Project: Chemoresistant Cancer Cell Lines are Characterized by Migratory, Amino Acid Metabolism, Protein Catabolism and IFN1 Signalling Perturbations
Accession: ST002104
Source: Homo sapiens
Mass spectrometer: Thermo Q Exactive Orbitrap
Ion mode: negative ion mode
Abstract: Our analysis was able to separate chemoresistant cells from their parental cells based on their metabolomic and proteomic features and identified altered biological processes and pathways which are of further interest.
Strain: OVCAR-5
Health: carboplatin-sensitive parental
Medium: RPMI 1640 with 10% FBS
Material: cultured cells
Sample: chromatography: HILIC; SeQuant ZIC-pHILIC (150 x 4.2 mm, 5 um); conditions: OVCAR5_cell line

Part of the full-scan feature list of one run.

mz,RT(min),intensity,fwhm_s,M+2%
227.7931,15.61,2.5e6,14,-
216.8299,15.61,1.9e6,27,-
560.3150,15.61,1.6e6,32,-
340.9447,15.61,8.7e5,14,-
516.3519,15.61,7.5e5,12,-
380.8895,15.61,6.7e5,37,-
474.8606,15.61,6.4e5,5,-
961.6879,15.61,5.3e5,7,-
716.7872,15.62,2.3e6,32,-
441.8628,15.62,2.0e6,37,-
167.9605,15.62,1.4e6,57,-
273.9248,15.62,1.4e6,37,-
935.7589,15.62,1.2e6,13,-
862.7718,15.62,1.2e6,21,-
666.7799,15.62,1.1e6,29,-
234.7610,15.62,1.0e6,13,-
182.8101,15.62,9.6e5,13,-
358.9080,15.62,8.6e5,43,-
831.7686,15.62,8.2e5,23,-
454.3510,15.62,8.1e5,26,-
664.3066,15.62,7.9e5,6,-
241.9210,15.62,5.3e5,15,-
614.7995,15.64,1.7e6,34,-
738.1110,15.64,1.2e6,28,-
174.0881,15.64,8.4e5,11,-
661.4547,15.64,8.3e5,9,-
362.8904,15.64,8.1e5,40,-
219.9811,15.64,6.4e5,12,-
228.8938,15.64,5.2e5,15,-
100.2176,15.64,3.8e5,26,-
641.8231,15.65,2.4e6,31,-
683.4370,15.65,2.4e6,29,-
96.9878,15.65,2.0e6,5,-
310.7327,15.65,1.8e6,11,-
269.7455,15.65,1.4e6,13,-
904.7623,15.65,1.3e6,11,-
547.8262,15.65,1.2e6,34,-
851.7785,15.65,1.2e6,26,-
474.3593,15.65,1.2e6,8,-
1003.6669,15.65,1.1e6,6,-
730.7848,15.65,1.0e6,25,-
265.7495,15.65,8.9e5,10,-
703.8230,15.65,8.7e5,6,-
421.3784,15.65,6.1e5,6,-
710.1156,15.65,5.9e5,12,-
267.7475,15.67,2.1e6,10,-
800.7693,15.67,1.9e6,14,-
798.7958,15.67,1.6e6,17,-
535.8587,15.67,1.4e6,13,-
1015.6718,15.67,1.0e6,17,-
692.8317,15.67,1.0e6,23,-
895.7431,15.67,8.8e5,15,-
873.3790,15.67,7.4e5,6,-
684.3153,15.67,7.4e5,19,-
376.8868,15.67,6.9e5,19,-
148.9829,15.67,6.8e5,13,-
147.0296,15.67,6.8e5,12,-
139.0009,15.67,6.3e5,6,-
695.8059,15.67,6.1e5,29,-
833.7423,15.69,2.1e6,21,-
714.8137,15.69,1.9e6,10,-
190.9545,15.69,1.7e6,36,-
853.7507,15.69,1.3e6,10,-
314.9172,15.69,1.1e6,15,-
724.7725,15.69,1.0e6,24,-
622.3154,15.69,1.0e6,17,-
569.3331,15.69,1.0e6,33,-
704.1052,15.69,9.2e5,8,-
619.8404,15.69,8.9e5,25,-
482.8764,15.69,8.8e5,18,-
723.4584,15.69,8.7e5,11,-
167.8512,15.69,8.7e5,14,-
939.7011,15.69,8.5e5,24,-
222.7643,15.69,4.6e5,10,-
124.0014,15.70,2.0e6,72,-
613.2968,15.70,1.8e6,29,-
508.8358,15.70,1.4e6,35,-
169.8492,15.70,1.4e6,11,-
719.7629,15.70,1.3e6,21,-
294.9372,15.70,9.6e5,37,-
792.2430,15.70,8.9e5,31,-
653.3142,15.70,6.9e5,27,-
884.7515,15.70,6.5e5,5,-
418.9037,15.70,6.4e5,13,-
305.7628,15.70,6.2e5,11,-
114.0169,15.70,5.6e5,12,-
377.9010,15.70,5.6e5,8,-
840.7870,15.72,1.2e6,21,-
1116.6352,15.72,1.2e6,31,-
688.1352,15.72,9.9e5,24,-
928.7127,15.72,9.6e5,5,-
274.9257,15.72,7.4e5,44,-
977.7502,15.72,7.3e5,7,-
747.7877,15.73,2.6e6,31,-
758.7781,15.73,2.1e6,10,-
983.6693,15.73,1.8e6,23,-
686.2782,15.73,1.6e6,32,-
548.8250,15.73,1.0e6,31,-
160.8489,15.73,9.5e5,15,-
168.9613,15.73,8.1e5,49,-
